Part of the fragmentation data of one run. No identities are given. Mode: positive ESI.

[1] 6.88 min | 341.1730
Mass|Relative
98.992|7
107.095|9
111.033|5
125.008|12
171.012|6
184.040|7
184.077|100
222.208|5
245.078|17
256.262|5
264.217|5
264.266|49
265.272|6
286.143|5

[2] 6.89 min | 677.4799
Mass|Relative
119.085|1
184.079|12
185.081|1
203.071|1
267.179|1
341.163|2
348.299|2
361.282|1
381.182|1
436.094|1
444.201|1
675.433|1
677.478|100

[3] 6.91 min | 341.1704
Mass|Relative
109.089|6
109.111|9
125.004|19
159.093|6
184.077|100
185.010|6
211.207|7
245.039|9
245.080|50
245.229|6
246.087|12
252.058|6
264.267|66
265.269|7

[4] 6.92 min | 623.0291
Mass|Relative
289.946|10
307.224|11
331.952|17
351.958|8
393.973|28
413.975|12
415.974|15
455.988|20
475.992|27
477.988|34
540.006|100
541.005|13
558.017|28
623.030|82

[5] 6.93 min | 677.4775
Mass|Relative
155.068|2
184.055|6
184.079|17
272.103|3
294.940|3
341.165|2
345.199|2
361.235|2
361.264|3
363.187|2
363.253|6
413.209|2
674.458|3
677.475|100

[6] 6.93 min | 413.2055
Mass|Relative
95.095|5
111.126|7
145.093|5
149.103|6
171.018|6
199.051|8
200.037|6
216.982|13
258.044|8
353.144|6
371.259|6
410.434|6
411.191|7
413.210|100

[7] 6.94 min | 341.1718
Mass|Relative
98.994|4
104.108|4
125.006|11
151.112|4
171.014|7
184.074|100
185.031|4
185.066|5
186.083|4
245.007|4
245.078|28
256.263|5
264.268|42
265.275|9

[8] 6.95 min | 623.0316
Mass|Relative
289.942|9
331.952|12
351.958|7
393.972|22
413.977|12
415.979|14
455.989|24
457.982|7
475.995|18
477.990|39
540.005|100
541.011|12
558.016|28
623.031|75

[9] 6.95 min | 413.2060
Mass|Relative
96.100|4
105.078|9
109.097|5
184.076|6
199.048|5
243.005|6
264.275|10
271.102|5
276.011|6
303.217|5
356.087|4
371.243|4
389.252|5
413.207|100

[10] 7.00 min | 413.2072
Mass|Relative
105.080|4
107.058|4
135.115|4
171.018|4
186.030|5
199.047|12
200.056|5
264.270|5
276.009|5
278.243|4
370.250|6
388.248|4
397.343|4
413.205|100

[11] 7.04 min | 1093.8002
Mass|Relative
184.077|8
413.207|6
542.426|4
542.502|9
666.369|5
666.478|34
667.438|6
667.484|14
725.336|4
725.451|11
725.557|100
726.559|42
727.512|4
727.562|12

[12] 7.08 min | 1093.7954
Mass|Relative
146.986|4
184.076|4
413.203|8
542.480|14
543.468|4
666.370|7
666.482|39
667.430|7
667.491|14
725.440|9
725.557|100
726.484|12
726.559|40
727.560|15

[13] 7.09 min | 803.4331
Mass|Relative
184.077|28
413.209|100
414.211|27
415.180|7
415.211|7
431.169|3
431.233|5
454.226|3
455.225|4
801.490|4
803.432|24

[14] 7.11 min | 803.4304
Mass|Relative
184.077|35
242.254|3
413.211|100
414.206|20
415.197|9
431.219|7
432.213|3
803.428|54

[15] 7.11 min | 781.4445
Mass|Relative
146.987|4
184.079|25
413.207|100
414.207|21
415.207|11
431.227|4
454.236|4
666.445|6
725.504|3

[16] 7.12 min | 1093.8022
Mass|Relative
184.073|11
413.211|11
542.431|4
542.485|13
666.427|15
666.485|43
667.490|23
668.476|4
725.390|5
725.469|14
725.555|100
726.551|40
727.565|13
728.562|5

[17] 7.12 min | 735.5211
Mass|Relative
184.076|20
185.078|2
199.050|2
213.128|1
264.271|1
365.263|4
387.251|2
388.253|2
395.260|2
400.307|2
409.283|1
413.214|4
414.215|2
735.519|100

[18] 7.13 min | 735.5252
Mass|Relative
184.076|25
185.079|2
199.046|2
252.269|2
264.268|2
265.283|2
365.245|1
369.251|2
387.248|7
393.245|2
400.320|1
413.209|5
414.215|3
735.521|100

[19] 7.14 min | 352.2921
Mass|Relative
125.004|5
184.076|100
185.077|8
256.258|3
264.268|49
265.271|13

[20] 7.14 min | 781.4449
Mass|Relative
184.073|35
411.291|3
413.207|100
414.206|22
415.196|9
431.188|4
431.221|5
542.488|4
543.487|4
666.488|3

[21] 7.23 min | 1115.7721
Mass|Relative
184.068|18
270.995|6
413.224|9
414.222|6
463.334|7
542.484|18
666.368|8
666.475|41
667.495|20
725.555|100
726.563|43
727.548|22
728.536|10
803.465|8

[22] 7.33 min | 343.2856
Mass|Relative
96.095|3
125.004|7
184.077|100
185.081|9
250.243|3
256.246|4
264.269|66
265.269|16
266.270|5
295.257|4

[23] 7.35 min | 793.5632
Mass|Relative
184.075|20
399.172|3
399.197|3
413.208|8
415.183|2
427.214|4
542.496|7
543.479|3
666.475|6
667.489|4
725.561|9
726.536|2
727.572|2
793.563|100

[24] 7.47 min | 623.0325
Mass|Relative
290.926|6
331.954|9
351.958|7
393.971|26
413.976|18
415.964|12
455.989|18
457.979|7
475.991|17
477.991|37
540.006|100
540.999|12
558.019|23
623.033|89

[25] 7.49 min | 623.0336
Mass|Relative
289.946|9
331.951|13
351.965|9
393.973|23
413.979|19
415.974|13
455.987|32
475.993|25
477.993|38
478.995|7
540.003|100
541.008|16
558.016|34
623.034|95

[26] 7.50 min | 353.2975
Mass|Relative
125.004|11
184.076|100
185.079|5
264.270|44
265.273|11

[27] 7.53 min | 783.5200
Mass|Relative
146.996|5
184.076|100
185.071|7
399.191|5
427.225|5
542.414|4
542.498|13
666.453|11
667.498|4
668.490|5
725.535|6
727.587|4

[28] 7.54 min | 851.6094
Mass|Relative
146.985|6
184.076|9
542.490|3
666.496|3
667.495|4
668.520|4
668.584|8
669.599|6
725.549|4
792.457|3
792.553|2
793.613|3
794.590|4
851.607|100

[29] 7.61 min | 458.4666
Mass|Relative
153.082|4
240.116|4
240.241|5
350.310|5
388.399|10
399.200|5
401.279|6
455.277|4
456.462|18
458.468|100

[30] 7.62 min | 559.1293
Mass|Relative
121.139|6
124.951|6
150.060|6
166.094|5
168.094|5
184.075|14
226.958|5
234.045|5
248.160|6
299.046|6
475.291|9
556.507|8
557.467|5
559.128|100

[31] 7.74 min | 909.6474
Mass|Relative
135.127|3
362.927|4
542.497|4
616.436|3
725.517|4
726.569|4
727.558|5
905.636|3
907.630|5
909.654|100

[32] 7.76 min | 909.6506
Mass|Relative
184.080|4
200.959|2
226.941|3
263.149|2
431.227|2
522.215|2
666.472|3
667.444|2
667.474|3
725.462|3
727.539|2
792.467|2
907.650|2
909.653|100

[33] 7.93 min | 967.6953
Mass|Relative
184.080|8
202.997|3
226.952|4
253.152|3
410.426|3
420.886|4
447.166|4
549.132|4
648.916|4
725.567|6
727.568|5
780.535|4
965.702|4
967.698|100

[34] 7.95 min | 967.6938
Mass|Relative
216.929|4
329.235|5
417.329|4
422.891|5
429.279|3
524.349|3
963.597|3
964.468|3
967.690|100

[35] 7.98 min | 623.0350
Mass|Relative
331.947|9
351.956|13
353.958|9
373.965|10
393.971|28
413.977|17
415.970|20
455.978|21
475.995|36
477.992|57
540.004|97
541.009|13
558.016|49
623.034|100

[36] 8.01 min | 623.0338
Mass|Relative
289.946|10
331.957|10
351.963|10
353.946|8
393.974|26
413.968|13
415.963|13
455.987|16
475.996|25
477.990|35
540.005|91
540.996|8
558.018|26
623.031|100

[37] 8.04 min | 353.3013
Mass|Relative
95.094|5
125.006|9
184.034|5
184.077|100
185.081|16
264.271|45
265.272|11

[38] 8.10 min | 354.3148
Mass|Relative
95.091|4
98.993|11
104.110|4
107.093|5
123.123|4
125.006|10
184.078|100
184.854|4
185.050|4
185.084|8
264.272|27
289.002|4
336.299|4
352.355|4

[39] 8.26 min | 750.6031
Mass|Relative
184.075|15
301.135|7
302.145|4
413.165|3
413.265|100
414.267|26
415.277|6
415.309|4

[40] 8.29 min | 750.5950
Mass|Relative
173.132|5
184.074|69
185.076|8
269.235|6
276.935|8
301.145|9
310.320|6
362.268|5
409.163|5
413.264|100
414.269|33
415.273|5
482.985|5
607.490|5

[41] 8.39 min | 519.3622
Mass|Relative
121.110|6
132.995|6
184.077|8
184.824|6
184.894|7
189.014|7
211.100|6
225.111|100
226.119|10
257.140|7
281.253|7
317.219|6
451.185|6
517.366|11

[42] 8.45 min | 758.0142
Mass|Relative
184.076|100
185.088|4
186.080|5
216.926|6
226.951|11
352.895|3
362.926|3
421.327|4
755.486|8
756.404|4

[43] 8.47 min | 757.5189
Mass|Relative
179.038|3
184.075|100
185.077|10
200.959|6
216.926|4
226.952|5
421.321|5
563.328|3
755.495|11
757.510|11

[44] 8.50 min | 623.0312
Mass|Relative
287.950|10
289.939|9
331.950|14
351.963|11
373.970|12
393.972|30
413.980|18
415.974|13
455.990|23
475.989|19
477.987|35
540.004|100
558.014|42
623.034|82

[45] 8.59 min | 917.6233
Mass|Relative
259.173|16
415.112|15
415.174|100
416.172|44
471.240|87
472.237|30
527.301|85
528.309|22
563.223|20
581.244|24
582.229|15
583.345|15
675.327|15
731.424|18

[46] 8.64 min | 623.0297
Mass|Relative
290.931|9
331.959|20
351.954|10
353.963|10
393.965|19
413.976|12
415.977|20
455.986|17
475.996|30
477.984|38
540.008|100
541.010|10
558.016|29
623.029|90

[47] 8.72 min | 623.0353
Mass|Relative
158.966|10
331.951|12
351.960|12
393.967|30
413.969|15
415.970|17
455.996|17
457.983|13
475.993|29
477.985|42
540.008|100
541.007|15
558.021|36
623.033|79

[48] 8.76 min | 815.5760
Mass|Relative
146.987|16
158.970|5
184.036|7
184.076|100
185.079|10
200.955|22
218.916|7
226.956|16
270.976|13
336.926|13
757.517|6
758.541|6
813.539|5
813.598|6

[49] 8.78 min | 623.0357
Mass|Relative
289.944|14
331.957|14
351.968|14
373.966|16
393.969|30
413.981|20
415.970|18
455.980|19
475.957|15
475.999|22
477.992|50
540.007|99
558.015|46
623.035|100

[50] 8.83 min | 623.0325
Mass|Relative
158.973|11
287.950|16
351.969|17
393.975|20
413.984|15
415.978|16
455.985|19
457.978|13
475.990|22
477.999|31
540.000|100
541.015|12
558.015|38
623.028|75

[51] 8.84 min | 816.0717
Mass|Relative
137.060|6
158.977|5
164.928|6
184.077|100
200.953|15
216.919|9
218.918|5
226.954|23
268.924|7
270.982|15
338.976|6
352.906|8
541.814|8
757.489|8

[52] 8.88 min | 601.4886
Mass|Relative
135.005|10
158.972|11
184.883|4
200.921|4
200.954|16
226.957|16
336.940|4
391.227|4
391.259|6
559.477|11
560.474|6
598.431|5
599.341|4
601.488|100

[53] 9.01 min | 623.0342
Mass|Relative
158.970|15
216.916|13
289.945|15
291.937|14
331.956|19
393.970|30
415.976|28
455.982|23
475.984|23
477.991|48
540.005|100
541.003|20
558.016|37
623.036|85

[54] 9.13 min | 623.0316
Mass|Relative
158.965|22
216.924|31
226.954|51
311.287|21
331.957|20
393.967|22
415.972|24
455.987|26
475.974|23
477.978|38
540.002|82
557.992|25
558.020|25
623.032|100

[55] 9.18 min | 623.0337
Mass|Relative
158.969|26
216.925|25
226.952|48
292.925|15
331.959|19
393.967|33
413.981|24
415.977|16
455.991|18
475.977|21
477.995|50
540.003|100
558.013|34
623.025|82

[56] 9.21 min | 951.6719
Mass|Relative
135.011|6
164.919|9
200.952|10
216.930|9
226.950|44
232.905|9
243.946|6
270.977|9
336.903|6
336.924|8
362.924|6
404.899|13
406.954|8
951.677|100

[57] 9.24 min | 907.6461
Mass|Relative
158.969|11
200.954|8
216.924|6
226.914|7
226.952|66
268.931|5
294.938|9
300.904|6
336.932|10
362.879|6
362.921|5
430.912|15
498.879|5
907.646|100

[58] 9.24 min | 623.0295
Mass|Relative
158.971|20
216.918|38
226.958|30
331.956|21
393.966|25
413.966|30
415.967|22
455.982|14
475.994|31
477.980|34
477.997|38
540.003|100
558.021|31
623.028|94

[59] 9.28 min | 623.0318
Mass|Relative
158.967|23
216.928|60
226.955|73
264.269|41
289.952|26
331.958|22
393.970|30
416.963|17
455.990|32
475.997|36
477.986|44
540.004|100
558.021|23
623.040|75

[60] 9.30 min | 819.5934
Mass|Relative
135.004|10
184.068|10
190.914|5
200.954|6
216.931|6
218.924|10
226.923|5
226.954|19
239.105|6
270.974|7
354.895|5
410.857|5
752.602|5
819.596|100

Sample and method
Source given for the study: animalia
Mass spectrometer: maXis
Preparation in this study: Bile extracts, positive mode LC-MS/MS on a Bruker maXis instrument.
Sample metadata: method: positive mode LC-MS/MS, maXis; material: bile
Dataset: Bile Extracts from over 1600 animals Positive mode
